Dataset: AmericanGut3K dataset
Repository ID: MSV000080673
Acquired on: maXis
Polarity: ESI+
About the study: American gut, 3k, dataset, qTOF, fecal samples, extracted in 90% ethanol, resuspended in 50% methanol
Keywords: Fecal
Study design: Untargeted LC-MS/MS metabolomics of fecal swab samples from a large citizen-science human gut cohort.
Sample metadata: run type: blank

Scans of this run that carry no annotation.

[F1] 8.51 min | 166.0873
strong (>30%): 124.0872
medium (5-30%): 149.0690 148.0882 142.9678 125.0743 123.0932 109.0773 107.0626
weak (<5%): 150.0656 84.0457

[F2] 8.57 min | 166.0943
strong (>30%): 124.0879
medium (5-30%): 125.0820
weak (<5%): 149.1325 149.0706 109.0346 102.9479 84.0446

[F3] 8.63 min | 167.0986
strong (>30%): 167.0976 124.0866
medium (5-30%): 151.0855 150.0692 141.0786 125.0831 123.0889 85.0370 84.0428 82.0318

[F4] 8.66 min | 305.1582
strong (>30%): 305.1590
medium (5-30%): 303.2711 303.1486 247.1266 243.2066 194.2025 91.0544
weak (<5%): 163.9085 139.0491

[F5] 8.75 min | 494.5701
strong (>30%): 494.5716
medium (5-30%): 492.5587 457.0748 206.1440 203.1136 135.1232 98.9850
weak (<5%): 475.3880 349.8086 158.9045

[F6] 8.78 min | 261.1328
strong (>30%): 261.1312
medium (5-30%): 259.1249 245.0979 236.8724 137.1087

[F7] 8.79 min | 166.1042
strong (>30%): 124.0865
medium (5-30%): 151.0055 126.0646 125.0894 125.0682 124.0589 124.0439 123.0948 84.0455 83.0590

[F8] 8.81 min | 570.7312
strong (>30%): 567.3663 331.2266 302.2114 299.2384 293.2023 261.1807 245.8275 228.9166 200.1268 175.1378

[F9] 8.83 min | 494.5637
strong (>30%): 494.5700
medium (5-30%): 492.4557 475.2957 465.3777 404.8772 284.8139 186.1249 178.0563 98.9845 85.1003

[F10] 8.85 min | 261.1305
strong (>30%): 261.1309
medium (5-30%): 243.1696 236.8666 204.1224 201.1458 181.0894 136.0892
weak (<5%): 233.0113 202.0682 193.0685

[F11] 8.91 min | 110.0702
strong (>30%): 110.0713
medium (5-30%): 88.0036 87.0005

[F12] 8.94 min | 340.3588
strong (>30%): 340.3617
medium (5-30%): 338.3439 322.3183 226.2172 128.1156
weak (<5%): 338.2898 273.8818 269.2681 219.2083 214.2281

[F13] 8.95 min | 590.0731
strong (>30%): 590.0717 310.3120
medium (5-30%): 564.6683 458.8252 429.2431 390.7622 328.3195 251.0931 244.1642 175.1400

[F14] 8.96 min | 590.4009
strong (>30%): 590.4091 587.5502
medium (5-30%): 588.5779 588.5367 583.0699 355.0808 310.3289 229.1066 175.1330 117.0888

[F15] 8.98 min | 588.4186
strong (>30%): 586.0489 545.1292 507.3289 475.1845 369.7917 247.8324 117.0939
medium (5-30%): 413.9731 331.2257 215.1473

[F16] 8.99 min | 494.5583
strong (>30%): 439.3380 435.2721 391.7096 386.1476 267.1545 197.2291 133.0871 126.0285 119.0903 87.0456

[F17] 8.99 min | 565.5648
strong (>30%): 565.5723 310.3087 282.2801
medium (5-30%): 563.3723 309.3220 299.3121 281.2982 233.1736 175.1316 117.0902

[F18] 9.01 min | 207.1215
strong (>30%): 207.1223 165.1122
medium (5-30%): 179.0923 166.0997 164.9484 164.1098 150.0614 148.0896 148.0653 83.0615

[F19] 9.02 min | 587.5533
strong (>30%): 587.5542 586.0369 558.0207
medium (5-30%): 585.4413 273.1718 233.0280 196.0114 175.1364 168.0400 157.1040

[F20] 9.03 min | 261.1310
strong (>30%): 261.1309
medium (5-30%): 244.1266 201.1000 201.0430 176.0672

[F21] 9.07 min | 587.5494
strong (>30%): 587.5519
medium (5-30%): 558.0181 552.8134 531.2457 419.1231 417.2387 175.1360 117.0912
weak (<5%): 475.1763 267.1801

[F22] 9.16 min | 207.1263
strong (>30%): 207.1235 165.1137 148.0874
medium (5-30%): 191.0979 167.0935 166.1018 150.0666 149.0500 147.0924 125.0938

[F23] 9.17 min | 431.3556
strong (>30%): 431.3546
medium (5-30%): 429.3159 429.2799 259.1712 219.1431 168.0712 167.0720 165.0557 137.0588 98.9800

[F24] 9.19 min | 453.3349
strong (>30%): 453.3315 187.0377
medium (5-30%): 205.0523
weak (<5%): 446.1634 188.0467 158.9727 134.8852 134.8202 87.0430 75.9990

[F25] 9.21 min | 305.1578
strong (>30%): 305.1570
medium (5-30%): 303.1520 214.2198 190.0260
weak (<5%): 241.1718 213.2389 199.1675 163.9070 138.0690

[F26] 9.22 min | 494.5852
strong (>30%): 453.3361 187.0371
medium (5-30%): 454.3374 449.1808 396.3061 284.8104 212.0329 174.1422 100.9890 98.9860

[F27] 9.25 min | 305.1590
strong (>30%): 305.1549
medium (5-30%): 303.1181 211.0965
weak (<5%): 210.8654 101.0689

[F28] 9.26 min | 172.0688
strong (>30%): 172.0727 130.0602
medium (5-30%): 126.0890 118.0531
weak (<5%): 145.9878 130.0969

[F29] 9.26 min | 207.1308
strong (>30%): 166.0982 165.1130 150.0677 148.0890 124.0908
medium (5-30%): 190.0967 179.1349 149.1226 124.1153 122.0756

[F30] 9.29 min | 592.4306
strong (>30%): 592.4265 590.3992 589.5537 310.3121
medium (5-30%): 590.5494 589.3790 588.5598 311.3174 259.8472 224.1762

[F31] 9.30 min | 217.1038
strong (>30%): 217.1049
medium (5-30%): 176.0910 160.0480 159.9683 158.9669 157.0304 130.0243
weak (<5%): 90.9745

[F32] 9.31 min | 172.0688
strong (>30%): 172.0718 130.0604
medium (5-30%): 120.1123 113.0765 86.0593

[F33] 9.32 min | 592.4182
strong (>30%): 592.4250 589.3922
medium (5-30%): 590.7245 589.5170 589.4305 587.8362 577.5768 310.3215 309.3278 283.2614

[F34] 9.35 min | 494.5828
strong (>30%): 493.0048 462.3451 453.2876 411.1070 375.9241 285.8110 211.0444 210.0869 125.1317 89.0610

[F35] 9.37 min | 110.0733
strong (>30%): 110.0712
medium (5-30%): 95.9937

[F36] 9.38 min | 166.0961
strong (>30%): 166.0976 124.0878
weak (<5%): 151.0116 149.0881 149.0712 148.0906 125.0742 123.0773 107.0573 83.0570

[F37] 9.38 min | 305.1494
strong (>30%): 243.1682 212.2364 91.0547
medium (5-30%): 303.1787 300.0212 270.9723 265.1320 146.0503 137.1012

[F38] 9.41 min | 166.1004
strong (>30%): 166.0981 124.0872
medium (5-30%): 125.0908
weak (<5%): 149.0676 148.0895 125.0692 107.0621 84.0437 83.0604

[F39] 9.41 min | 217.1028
strong (>30%): 173.9862 150.0702 131.0634 82.9419 80.9458

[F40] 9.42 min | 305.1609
strong (>30%): 305.1609
medium (5-30%): 212.2373 205.0853 91.0584 87.9752
weak (<5%): 192.1114 168.0359

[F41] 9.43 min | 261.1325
strong (>30%): 261.1323
medium (5-30%): 259.1174 203.1159 201.0668 191.0887 162.0441 90.9737
weak (<5%): 219.1390 200.1180 150.0392

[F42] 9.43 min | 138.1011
strong (>30%): 138.1026
medium (5-30%): 123.0816 122.0801 110.0665 80.0498

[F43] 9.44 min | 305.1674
strong (>30%): 303.1458 212.2423 92.0572
medium (5-30%): 303.1126 215.0050 213.2444 212.2029 168.0431 124.1181 91.0515

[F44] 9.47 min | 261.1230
strong (>30%): 220.0644 202.1314 201.1167 192.1122 123.0566 121.0487 110.0730 91.9771 80.9480

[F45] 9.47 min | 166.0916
strong (>30%): 124.0874
medium (5-30%): 148.0880 125.0781 83.0579
weak (<5%): 149.0705 84.0436

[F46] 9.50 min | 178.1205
strong (>30%): 178.1241
medium (5-30%): 160.9643 119.0498 110.0704
weak (<5%): 160.0725 120.0860

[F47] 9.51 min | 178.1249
strong (>30%): 178.1238
medium (5-30%): 150.0656 147.0809 119.0499 91.0550
weak (<5%): 137.1085

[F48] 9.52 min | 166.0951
strong (>30%): 166.0983 124.0873
medium (5-30%): 125.0793
weak (<5%): 148.0887 84.0440

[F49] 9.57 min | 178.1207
strong (>30%): 178.1242
medium (5-30%): 150.1023 138.1036 137.1111 133.1025 123.0902 119.0524 91.0527
weak (<5%): 160.0894 160.0508

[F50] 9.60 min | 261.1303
strong (>30%): 261.1324
medium (5-30%): 243.8480 219.0654 175.0631 126.0274 125.0832 90.9721
weak (<5%): 131.0577

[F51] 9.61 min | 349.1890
strong (>30%): 347.1874 347.0325 346.8605 307.0939 288.1952 267.8574 245.1142 180.9714 168.0433 163.2134

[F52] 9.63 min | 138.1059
strong (>30%): 138.1032
medium (5-30%): 111.0559 86.0584
weak (<5%): 122.0669 97.0499 93.0697

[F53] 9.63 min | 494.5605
strong (>30%): 491.4449 459.2903 437.1984 326.8791 269.1553 211.0551 190.0178 158.9604 152.0101 133.0978

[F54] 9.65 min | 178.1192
strong (>30%): 119.0516
medium (5-30%): 136.0779 108.0759

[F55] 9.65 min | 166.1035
strong (>30%): 124.0871
medium (5-30%): 148.0855 125.0872 83.0619
weak (<5%): 124.0649 84.0448

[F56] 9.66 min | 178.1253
strong (>30%): 178.1232
medium (5-30%): 137.0934 119.0454 91.0562
weak (<5%): 160.0923 149.0180 132.0822

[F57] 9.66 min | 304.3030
strong (>30%): 304.3014
medium (5-30%): 248.1323 212.2377 171.9905 113.0607

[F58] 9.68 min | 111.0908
strong (>30%): 111.0917
medium (5-30%): 89.0003

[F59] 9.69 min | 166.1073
strong (>30%): 124.0872
medium (5-30%): 148.0882 125.0872
weak (<5%): 107.0549 84.0459 81.0425

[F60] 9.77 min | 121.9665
strong (>30%): 121.9639
medium (5-30%): 105.0696

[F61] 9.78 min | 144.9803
strong (>30%): 144.9828 131.9633 121.9647
medium (5-30%): 128.1071 128.0475 122.9779 104.0419 103.9567 103.0501 85.0376

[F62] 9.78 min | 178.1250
strong (>30%): 178.1252
medium (5-30%): 160.0866 136.0914 136.0540 121.0745 119.0393 91.0545

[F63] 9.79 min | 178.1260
strong (>30%): 178.1247
medium (5-30%): 160.0534 149.0747 135.0920 131.0730 125.0841 119.0510 91.0530
weak (<5%): 122.0755 121.0725

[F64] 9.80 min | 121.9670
strong (>30%): 121.9645 95.0606
medium (5-30%): 82.0504

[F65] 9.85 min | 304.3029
strong (>30%): 304.2988
medium (5-30%): 302.3086 302.2781 288.2873 212.2415 170.0331 168.0399 167.0937 117.9633 80.9481

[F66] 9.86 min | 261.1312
strong (>30%): 261.1317
medium (5-30%): 259.2086 161.0989 90.9795
weak (<5%): 259.1224 245.1520 215.9888 174.0682 126.0257 87.0471

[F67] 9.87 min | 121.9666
strong (>30%): 121.9694 106.0642

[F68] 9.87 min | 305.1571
strong (>30%): 305.1576
medium (5-30%): 303.1364 212.2427 168.0381 91.0532
weak (<5%): 207.0839 186.0781 185.1168 170.0296 95.0491

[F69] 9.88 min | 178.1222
strong (>30%): 178.1241
medium (5-30%): 164.0734 161.0685 151.1252 151.0872 149.1100 119.0519 91.0579

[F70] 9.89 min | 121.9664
strong (>30%): 121.9640
medium (5-30%): 83.0593 82.0644

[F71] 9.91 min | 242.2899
strong (>30%): 229.1763 208.0349 202.1414 119.0859 107.9639 99.1182 90.9742 88.1017 85.1016

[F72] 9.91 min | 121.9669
strong (>30%): 121.9669 108.7195
medium (5-30%): 118.1309

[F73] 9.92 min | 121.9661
strong (>30%): 121.9656
medium (5-30%): 82.0503

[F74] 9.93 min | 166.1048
strong (>30%): 124.0879
medium (5-30%): 148.0860 125.0892 125.0680
weak (<5%): 150.0638 149.8553 83.0622

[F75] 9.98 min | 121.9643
strong (>30%): 122.0972 121.9677
medium (5-30%): 122.0723 121.2621

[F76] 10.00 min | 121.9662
strong (>30%): 121.9659 83.0623
medium (5-30%): 108.0702

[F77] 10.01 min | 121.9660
strong (>30%): 121.9686
medium (5-30%): 100.9509

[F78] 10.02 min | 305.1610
strong (>30%): 305.1566
medium (5-30%): 303.1381 258.0067 212.2379 190.0205
weak (<5%): 245.1177 170.0223 169.0433 168.0392 104.0134

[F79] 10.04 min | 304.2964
strong (>30%): 214.9981 212.2370 190.0205 168.0401
medium (5-30%): 260.0107 258.0191 237.0465 219.1290 163.0738 104.0119

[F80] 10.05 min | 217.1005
strong (>30%): 90.9770 80.9489
medium (5-30%): 175.0860 162.0998 149.1087 135.1164 90.9613

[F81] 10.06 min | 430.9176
strong (>30%): 429.2914 226.9513
medium (5-30%): 429.2386 429.2002 428.3139 362.9265 315.9703 158.9650 101.0743 90.9762

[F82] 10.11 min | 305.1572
strong (>30%): 305.1558
medium (5-30%): 212.2342 190.0213 168.0356 91.0531
weak (<5%): 258.0109 245.9783 236.1044 192.0251 87.9803

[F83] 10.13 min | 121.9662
strong (>30%): 121.9658
medium (5-30%): 98.9496

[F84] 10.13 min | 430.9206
strong (>30%): 226.9506
medium (5-30%): 429.3068 429.2780 428.3086 365.1549 263.0524 263.0002 226.0691 162.9975 158.9664

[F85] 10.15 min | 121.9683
strong (>30%): 121.9667
medium (5-30%): 106.0666 83.0648

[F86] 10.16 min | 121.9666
strong (>30%): 121.9644 105.0690

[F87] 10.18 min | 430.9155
strong (>30%): 226.9531 90.9790
medium (5-30%): 429.3179 429.2811 429.1699 428.3124 382.9949 311.2989 294.9384 241.0092

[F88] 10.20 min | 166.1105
strong (>30%): 124.0867
medium (5-30%): 148.0888 125.0904 84.0462
weak (<5%): 149.1094 149.0908 125.0700 83.0606

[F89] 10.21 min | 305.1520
strong (>30%): 303.1520 258.0018 212.2449 205.0503 191.0132 190.0221 170.0320 168.0367 91.0538
medium (5-30%): 160.0781

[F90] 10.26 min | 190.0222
strong (>30%): 147.0137 104.0081 87.9761
medium (5-30%): 177.9360 173.0769 149.0760 147.9245 147.0491 133.9368 133.0744

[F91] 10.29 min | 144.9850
strong (>30%): 144.9824 121.9662
medium (5-30%): 131.9615
weak (<5%): 123.9638 85.0398

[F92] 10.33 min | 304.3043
strong (>30%): 304.3003
medium (5-30%): 258.0058 213.2374 212.2368 190.0184 170.0318 169.0383 168.0367 104.0097 91.0544

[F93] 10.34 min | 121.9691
strong (>30%): 122.0949 121.9660
medium (5-30%): 122.0743 121.9423

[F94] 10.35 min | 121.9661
strong (>30%): 122.0952 122.0733 121.9643
medium (5-30%): 121.0777

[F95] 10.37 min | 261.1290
strong (>30%): 261.1322
medium (5-30%): 90.9748
weak (<5%): 259.1530 233.0652 192.9029 192.0799 188.1025 177.1385 164.1088

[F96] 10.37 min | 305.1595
strong (>30%): 305.1581
medium (5-30%): 303.1455 212.2402 190.0183 170.0329 168.0386 91.0555 87.9794
weak (<5%): 151.0118 147.0136

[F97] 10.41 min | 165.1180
strong (>30%): 124.0866
medium (5-30%): 148.0908 137.1048 125.0789 123.0790 107.0609 85.0433 83.0606 81.0393
weak (<5%): 84.0428

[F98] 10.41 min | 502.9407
strong (>30%): 501.3385 500.3619 437.1923 355.1049 322.9981 298.9681 233.0284 184.9565 168.0742 158.9602

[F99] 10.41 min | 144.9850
strong (>30%): 121.9669
medium (5-30%): 144.9821 131.9621
weak (<5%): 85.0399

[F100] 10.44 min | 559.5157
strong (>30%): 559.5203
medium (5-30%): 543.6971 395.2646 379.2086 336.9323 289.1229 258.0118 226.9526 219.0962 158.9625

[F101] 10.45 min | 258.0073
strong (>30%): 190.0183 90.9769
medium (5-30%): 256.3059 191.0211 175.1028 148.0070 147.0140 122.9814 104.0089 87.9774

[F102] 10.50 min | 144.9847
strong (>30%): 121.9664
medium (5-30%): 144.9831 131.9614
weak (<5%): 122.9668
